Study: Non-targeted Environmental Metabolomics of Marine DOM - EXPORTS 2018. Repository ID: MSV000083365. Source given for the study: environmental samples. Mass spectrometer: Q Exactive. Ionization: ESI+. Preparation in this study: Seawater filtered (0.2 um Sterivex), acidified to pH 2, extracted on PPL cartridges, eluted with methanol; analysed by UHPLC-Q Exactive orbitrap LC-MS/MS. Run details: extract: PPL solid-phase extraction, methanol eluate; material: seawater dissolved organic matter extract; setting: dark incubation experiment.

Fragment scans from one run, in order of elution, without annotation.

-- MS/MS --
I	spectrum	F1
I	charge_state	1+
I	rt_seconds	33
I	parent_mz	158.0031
MZ, int
78.9972, 97
97.0077, 426
106.9920, 499
120.0236, 10
125.0025, 999
130.0079, 16
130.0170, 11
148.0183, 22
158.0029, 23

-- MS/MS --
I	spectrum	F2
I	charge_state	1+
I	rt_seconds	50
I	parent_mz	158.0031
MZ, int
78.9973, 96
84.9599, 104
97.0077, 397
98.0601, 20
102.9703, 22
106.9921, 498
111.9685, 18
112.0395, 14
112.0758, 13
120.9809, 13
125.0026, 999
130.0081, 14
140.0706, 17
148.0186, 20
158.0027, 19

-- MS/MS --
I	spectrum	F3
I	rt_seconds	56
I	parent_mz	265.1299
MZ, int
81.0449, 43
88.0759, 74
96.0444, 44
96.0809, 26
99.0442, 136
102.0916, 35
111.0443, 33
112.0758, 36
122.0714, 256
139.0980, 111
150.0664, 49
160.0875, 34
167.0930, 999
169.0973, 26
170.0813, 53
174.1028, 112
184.0868, 27
189.1250, 31
197.0920, 30
202.0975, 334
203.0822, 31
207.1237, 27
215.1028, 46
219.1255, 154
221.1278, 47
237.1362, 46
247.0719, 57
247.1198, 635

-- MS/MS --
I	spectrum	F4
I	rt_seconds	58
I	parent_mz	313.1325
MZ, int
81.0449, 25
100.0758, 14
122.0714, 86
123.0792, 65
124.0870, 29
136.0758, 11
182.0813, 11
200.0914, 16
204.1134, 37
206.0813, 12
221.1402, 191
249.1350, 999
250.0716, 10
251.1024, 11
267.1001, 19
267.1324, 18
277.0825, 15
295.0930, 48
295.1304, 42
296.0772, 11

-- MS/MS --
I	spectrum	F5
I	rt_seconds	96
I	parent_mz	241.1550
MZ, int
85.0650, 352
89.0598, 34
90.0632, 27
96.0808, 999
97.0648, 75
110.0600, 16
114.0914, 30
124.0755, 23
133.0859, 17
134.0893, 18
135.0803, 14
137.1072, 16
152.0707, 28
177.0534, 15
178.0866, 19
179.0811, 23
181.0979, 18
195.1229, 20
196.0985, 17
196.1257, 87
205.1345, 33
223.0757, 24
223.1082, 57
223.1443, 751
224.0188, 15
224.0920, 26
224.1279, 35
241.1563, 617

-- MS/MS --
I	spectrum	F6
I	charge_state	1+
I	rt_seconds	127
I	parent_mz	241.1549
MZ, int
91.1134, 56
96.0808, 190
97.0650, 61
100.0758, 48
107.0857, 62
109.0650, 47
111.0441, 55
114.0914, 920
124.0758, 63
128.0705, 82
135.0804, 61
138.0914, 71
149.0597, 53
177.0532, 57
178.1227, 53
179.1182, 163
181.0980, 54
182.0814, 57
195.0648, 84
195.1138, 120
196.0966, 76
206.1180, 97
223.0719, 66
223.1098, 170
223.1448, 109
224.0922, 118
224.1279, 154
241.1565, 999

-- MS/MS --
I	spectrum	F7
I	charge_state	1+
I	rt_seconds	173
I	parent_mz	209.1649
MZ, int
82.0653, 151
83.0857, 260
84.0809, 42
96.0809, 14
98.0965, 15
100.1121, 999
110.0601, 135
127.0866, 117
128.0707, 48
136.0392, 13
139.0866, 261
164.1071, 37
191.0852, 31
191.1216, 12
192.1050, 22
209.1688, 866

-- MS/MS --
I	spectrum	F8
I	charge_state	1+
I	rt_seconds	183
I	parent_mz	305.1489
MZ, int
114.0914, 11
155.0943, 999
156.0977, 792
259.1440, 15
287.1394, 27
305.1513, 202

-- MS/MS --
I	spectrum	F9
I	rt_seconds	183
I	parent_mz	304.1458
MZ, int
114.0914, 222
128.0707, 28
154.0910, 587
155.0943, 999
156.0978, 333
190.1229, 19
223.0971, 12
224.1275, 12
242.1387, 57
251.0910, 12
259.1656, 61
269.1022, 22
286.1475, 12

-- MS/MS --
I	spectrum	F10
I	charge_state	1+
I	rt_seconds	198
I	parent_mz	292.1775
MZ, int
155.1185, 999
156.1220, 553
199.1312, 14
215.1583, 61
257.1017, 11
260.1514, 128
274.1087, 19
274.1447, 16

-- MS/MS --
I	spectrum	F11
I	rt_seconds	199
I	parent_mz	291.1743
MZ, int
149.0710, 43
154.1152, 890
155.1185, 999
156.1219, 242
164.0945, 30
198.1281, 15
214.1548, 64
245.1293, 34
246.1125, 25
259.1481, 149
273.1226, 44
273.1601, 15
274.1070, 18
291.1737, 246

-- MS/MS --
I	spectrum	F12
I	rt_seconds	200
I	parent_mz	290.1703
MZ, int
101.0600, 12
109.0649, 13
128.0705, 28
129.0547, 22
153.1120, 595
154.1153, 999
155.1186, 502
156.1220, 99
165.0912, 12
167.0706, 19
181.0856, 15
191.0707, 12
209.0809, 25
209.1169, 15
213.1511, 37
227.0914, 26
237.0778, 18
237.1117, 22
244.0591, 18
245.0996, 12
255.0860, 38
255.1230, 30
258.1458, 86
272.1064, 19
272.1330, 13
272.1658, 24
273.0968, 24
273.1302, 16

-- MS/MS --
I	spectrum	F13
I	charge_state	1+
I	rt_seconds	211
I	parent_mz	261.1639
MZ, int
99.0441, 9
109.0647, 10
113.0598, 10
123.0804, 7
126.1006, 12
127.1043, 16
131.0702, 11
184.1164, 16
199.1369, 94
200.1436, 104
201.1302, 8
201.1472, 19
208.1700, 14
214.1548, 436
215.1062, 8
215.1590, 35
216.1707, 58
217.1729, 9
226.1274, 41
229.0969, 10
230.1180, 9
231.1259, 12
243.0755, 10
243.1146, 49
243.1529, 115
244.0984, 13
252.1777, 24
261.1637, 999

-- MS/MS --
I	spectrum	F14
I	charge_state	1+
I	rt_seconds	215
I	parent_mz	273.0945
MZ, int
97.0648, 15
107.0858, 16
109.0648, 21
111.0439, 17
113.0601, 16
121.0648, 16
121.1011, 19
123.0803, 23
125.0599, 28
135.0804, 16
149.0596, 15
163.0756, 18
167.0704, 27
169.0861, 29
181.0860, 24
191.0704, 18
191.1060, 19
195.1016, 16
209.0793, 17
209.1166, 28
215.0893, 41
219.1018, 18
227.0883, 17
237.1119, 17
241.1480, 18
245.1311, 18
255.1144, 33
273.0950, 999

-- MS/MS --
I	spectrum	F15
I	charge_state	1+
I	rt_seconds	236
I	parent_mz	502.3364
MZ, int
75.0912, 416
76.0945, 999
105.0843, 26
134.1272, 73
135.1306, 61
143.0993, 41
144.1026, 31
162.1417, 36
173.0817, 34
179.1488, 60
180.1521, 213
181.1554, 177
189.1049, 36
190.1082, 144
190.1358, 73
191.1122, 111
191.1395, 222
192.1431, 173
208.1472, 42
209.1505, 125
210.1537, 101
249.2003, 26
293.1901, 175
294.1935, 224
294.2227, 95
295.1965, 60
295.2257, 123
296.2281, 37

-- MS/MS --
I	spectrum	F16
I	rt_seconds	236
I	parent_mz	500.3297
MZ, int
75.0911, 915
76.0945, 999
133.1240, 57
134.1273, 116
178.1454, 83
179.1486, 240
180.1519, 287
181.1554, 109
189.1052, 162
189.1326, 114
190.1084, 176
190.1359, 232
191.1397, 240
192.1425, 122
207.1436, 100
208.1472, 160
209.1503, 170
210.1534, 73
291.1848, 103
292.1865, 279
292.2156, 64
293.1895, 281
293.2189, 175
294.1956, 127
294.2213, 151
295.2246, 58
447.1264, 62
465.1334, 68

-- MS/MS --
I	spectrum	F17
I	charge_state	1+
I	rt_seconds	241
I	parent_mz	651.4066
MZ, int
75.0912, 293
76.0945, 999
163.1448, 77
166.1364, 70
180.1521, 308
181.1557, 336
191.1117, 72
191.1393, 109
192.1429, 163
209.1505, 229
210.1530, 142
234.1453, 79
235.1494, 171
236.1522, 108
253.1595, 89
254.1621, 79
293.1515, 76
294.1880, 75
322.1995, 86
339.2068, 157
340.2102, 279
341.2122, 112
357.2185, 101
358.2195, 125
425.2786, 122
426.2832, 115
443.2900, 220
444.2940, 175

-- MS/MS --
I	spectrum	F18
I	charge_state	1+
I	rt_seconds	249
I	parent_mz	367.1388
MZ, int
157.1014, 241
171.1171, 256
173.0964, 243
175.0755, 237
187.1122, 244
189.0910, 236
199.1120, 218
201.0912, 232
215.1069, 408
229.1224, 403
233.1174, 222
243.1010, 337
257.1175, 510
259.1329, 215
261.1129, 270
275.1280, 327
285.1124, 490
285.1489, 261
289.1091, 254
303.1235, 712
313.1074, 265
321.1350, 453
331.1184, 567
331.1555, 256
335.1222, 253
349.1294, 799
349.1778, 234
367.1412, 999

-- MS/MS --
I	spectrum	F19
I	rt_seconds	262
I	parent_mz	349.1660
MZ, int
109.0650, 20
155.0944, 912
156.0978, 999
157.1021, 14
169.0861, 31
170.0896, 38
173.0956, 15
183.1167, 14
187.1120, 13
189.0902, 13
199.1112, 13
201.0915, 13
211.1123, 13
215.1067, 17
239.1074, 14
243.0993, 13
243.1369, 13
257.1166, 19
267.1368, 13
285.1133, 25
285.1492, 23
287.1367, 17
303.1258, 26
313.1075, 15
313.1458, 20
317.1508, 13
331.1221, 44
331.1617, 29

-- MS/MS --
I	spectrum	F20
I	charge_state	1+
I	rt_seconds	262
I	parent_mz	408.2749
MZ, int
93.0698, 24
95.0492, 24
108.0810, 21
109.0649, 20
113.0837, 41
123.0805, 21
126.0914, 104
145.1009, 22
147.1167, 21
152.1069, 44
153.1144, 39
159.0806, 23
220.1695, 27
260.2016, 35
278.2119, 763
280.1909, 25
328.2645, 36
344.1532, 30
348.1470, 24
362.1635, 38
372.1480, 31
372.2541, 231
373.1233, 33
390.1193, 21
390.1573, 75
390.2651, 432
391.1397, 56
408.2787, 999

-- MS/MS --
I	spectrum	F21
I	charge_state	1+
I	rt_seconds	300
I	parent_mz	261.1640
MZ, int
101.0598, 11
115.0753, 14
145.1010, 12
171.1211, 19
173.0960, 11
186.1407, 16
200.1199, 626
201.1234, 114
205.0977, 13
215.1391, 999
216.1425, 90
243.0759, 11
244.1375, 191
261.1624, 157

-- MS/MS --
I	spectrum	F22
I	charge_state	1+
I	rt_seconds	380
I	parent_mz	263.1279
MZ, int
83.0493, 158
93.0699, 93
105.0700, 216
107.0856, 122
119.0855, 100
121.0648, 275
133.0649, 156
133.1013, 129
135.0804, 290
145.1016, 77
147.1170, 106
151.0754, 703
157.1014, 98
161.0962, 76
161.1325, 125
171.1171, 140
175.1116, 245
179.0702, 110
189.1274, 300
193.1223, 167
199.1118, 169
203.0702, 76
203.1061, 88
217.1224, 963
235.1331, 276
245.1166, 147
245.1538, 84
263.1257, 999

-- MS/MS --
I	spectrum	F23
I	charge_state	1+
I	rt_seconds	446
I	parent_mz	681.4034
MZ, int
93.0699, 6
565.3610, 5
579.3732, 6
593.3872, 8
609.3821, 136
623.3982, 134
681.4039, 999

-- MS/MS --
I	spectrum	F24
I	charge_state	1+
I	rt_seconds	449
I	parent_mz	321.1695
MZ, int
95.0855, 74
107.0855, 80
109.0650, 68
119.0856, 76
121.1013, 85
123.0807, 68
133.1013, 73
135.0805, 71
145.1014, 71
157.1017, 80
161.0964, 68
171.1166, 86
173.0962, 67
173.1329, 70
177.0915, 77
187.1120, 66
197.1329, 72
201.1280, 75
215.1426, 88
229.1584, 91
243.1386, 105
257.1537, 219
259.1675, 89
261.1484, 116
275.1641, 191
285.1483, 125
303.1587, 266
321.1678, 999

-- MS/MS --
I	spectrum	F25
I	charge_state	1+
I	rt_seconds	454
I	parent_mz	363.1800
MZ, int
93.0698, 55
97.0646, 49
107.0857, 56
119.0859, 57
121.1011, 66
123.0417, 54
123.0805, 53
133.1013, 55
145.1015, 70
149.0962, 50
157.1012, 55
159.1170, 55
173.1320, 67
187.1116, 49
209.0792, 100
211.1483, 49
243.1386, 52
257.1539, 66
271.1693, 84
281.1537, 61
285.1483, 72
299.1643, 140
303.1595, 63
317.1748, 130
327.1592, 116
345.1696, 248
345.2069, 50
363.1782, 999

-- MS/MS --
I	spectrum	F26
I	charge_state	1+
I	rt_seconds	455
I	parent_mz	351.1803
MZ, int
95.0856, 131
107.0857, 157
109.0648, 152
119.0855, 132
121.1014, 162
123.0804, 156
133.1012, 129
135.0809, 124
145.1013, 125
149.0962, 164
157.1015, 131
159.1170, 205
163.0754, 129
179.1056, 125
231.1372, 126
245.1535, 140
259.1699, 150
269.1533, 197
273.1485, 174
287.1638, 292
287.2002, 140
293.1368, 175
305.1750, 207
315.1585, 230
333.1692, 419
333.2056, 129
334.1726, 125
351.1778, 999

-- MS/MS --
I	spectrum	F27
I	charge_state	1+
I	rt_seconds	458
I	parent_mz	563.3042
MZ, int
79.0544, 8
85.0645, 7
95.0487, 7
97.0646, 9
105.0697, 11
109.0644, 12
109.1007, 8
111.0802, 11
121.1005, 12
123.0414, 10
125.0594, 8
134.8985, 7
135.0798, 15
145.1012, 9
151.0743, 9
171.1165, 7
190.0080, 7
241.2582, 7
281.1536, 7
331.1703, 14
375.1924, 9
375.2356, 12
419.2616, 10
433.2782, 223
491.2812, 483
505.2995, 61
536.2191, 8
563.3006, 999

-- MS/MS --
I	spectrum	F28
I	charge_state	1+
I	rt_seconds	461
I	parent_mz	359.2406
MZ, int
93.0698, 12
95.0855, 13
97.0648, 17
107.0855, 16
109.0649, 11
109.1012, 14
115.0753, 13
119.0859, 15
121.1011, 17
123.0418, 10
123.0803, 16
133.1011, 11
135.0805, 14
145.1013, 17
147.0805, 11
157.1012, 16
161.0961, 10
169.1008, 13
171.1166, 15
267.1370, 10
295.1689, 19
299.1284, 12
299.1646, 11
313.1436, 11
313.1800, 15
341.1379, 13
341.1745, 28
359.2396, 999

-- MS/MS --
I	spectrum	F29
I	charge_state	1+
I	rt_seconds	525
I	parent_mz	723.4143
MZ, int
97.0654, 12
123.0427, 17
184.1287, 9
185.0989, 11
187.9162, 11
375.1978, 11
593.3871, 168
651.3931, 342
665.4131, 36
723.4186, 999

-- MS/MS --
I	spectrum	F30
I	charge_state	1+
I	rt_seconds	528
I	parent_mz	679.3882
MZ, int
109.1020, 8
123.0420, 13
130.1674, 8
161.0976, 9
188.9693, 7
191.8043, 7
197.0787, 8
210.7686, 7
268.9629, 8
375.1980, 8
433.2400, 12
486.9183, 10
549.3618, 185
607.3666, 371
621.3807, 33
679.3897, 999

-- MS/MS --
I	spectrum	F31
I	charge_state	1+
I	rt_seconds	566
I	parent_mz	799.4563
MZ, int
117.0542, 19
123.0426, 20
145.0739, 22
177.9909, 18
241.1410, 24
255.1570, 40
299.1827, 64
313.1992, 58
331.2107, 23
336.7184, 15
347.1035, 17
357.2251, 55
371.2394, 38
377.2632, 21
398.2420, 148
399.2446, 116
415.2666, 69
421.2311, 20
422.7513, 14
429.2824, 16
465.2582, 37
473.3080, 41
479.2720, 33
531.3508, 40
537.3234, 19
581.3354, 18
753.7508, 16
799.4566, 999

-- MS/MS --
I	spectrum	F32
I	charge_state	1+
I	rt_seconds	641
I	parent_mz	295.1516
MZ, int
84.0811, 20
90.9767, 999
95.0855, 30
98.9843, 42
99.0443, 22
107.0857, 31
109.1012, 43
119.0855, 21
121.1013, 24
123.0417, 272
123.0805, 64
123.1168, 29
126.9533, 31
137.0572, 52
149.1328, 23
158.9642, 471
165.0900, 26
177.0893, 28
179.0679, 357
179.1051, 28
181.0836, 56
195.0993, 335
207.0992, 49
221.1143, 47
226.9515, 80
235.1310, 26
237.1099, 854
295.1487, 928

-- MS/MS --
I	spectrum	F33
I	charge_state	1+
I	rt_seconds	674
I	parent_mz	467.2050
MZ, int
97.0649, 12
99.0437, 7
121.0621, 9
123.0417, 46
123.0802, 17
123.1164, 7
137.0572, 13
137.0963, 8
163.0730, 9
177.0888, 12
179.0680, 12
179.1045, 8
193.0833, 10
195.0988, 13
198.9647, 425
209.0784, 14
221.1145, 11
223.0943, 17
224.9435, 15
235.1297, 14
237.1100, 40
242.9547, 176
251.1252, 7
279.1573, 7
295.1507, 19
311.0901, 254
355.0798, 416
467.2048, 999

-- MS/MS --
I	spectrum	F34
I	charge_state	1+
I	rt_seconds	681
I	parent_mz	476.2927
MZ, int
291.0782, 298
347.1409, 388
403.2035, 999
459.2660, 420

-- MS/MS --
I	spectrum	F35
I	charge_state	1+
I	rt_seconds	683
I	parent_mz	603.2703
MZ, int
91.0574, 69
95.0854, 13
109.1013, 12
123.0417, 30
197.0787, 12
268.9786, 63
285.0098, 327
303.0204, 35
355.0713, 18
357.0492, 18
364.0349, 15
366.0498, 999
379.0580, 15
408.0991, 12
543.2028, 69
543.4402, 11
570.2123, 409
586.2437, 130
588.2220, 11

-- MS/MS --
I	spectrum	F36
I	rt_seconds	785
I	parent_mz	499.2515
MZ, int
90.9766, 999
158.9641, 827
226.9514, 891
295.1410, 19
362.9265, 13

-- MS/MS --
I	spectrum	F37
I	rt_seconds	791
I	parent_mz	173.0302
MZ, int
80.9928, 11
90.9032, 48
97.0076, 24
99.0033, 117
104.0087, 17
122.0192, 639
131.9298, 39
132.0036, 185
145.0353, 19
149.9405, 131
149.9611, 11
150.0142, 999
167.9511, 13
173.0301, 39

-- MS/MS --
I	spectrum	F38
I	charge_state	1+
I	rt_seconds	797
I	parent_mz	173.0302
MZ, int
80.9928, 13
90.9032, 52
97.0076, 24
99.0033, 111
104.0085, 18
122.0192, 618
131.9297, 45
132.0035, 179
145.0352, 20
149.9404, 145
150.0142, 999
167.9510, 14
173.0301, 34

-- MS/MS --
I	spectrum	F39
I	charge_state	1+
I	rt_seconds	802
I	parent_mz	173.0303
MZ, int
80.9926, 10
90.9032, 80
97.0076, 24
99.0033, 108
104.0085, 18
108.9140, 11
122.0192, 597
131.9298, 55
132.0035, 162
145.0353, 14
148.9772, 16
149.9404, 210
149.9812, 21
150.0142, 999
167.9510, 22
173.0298, 21
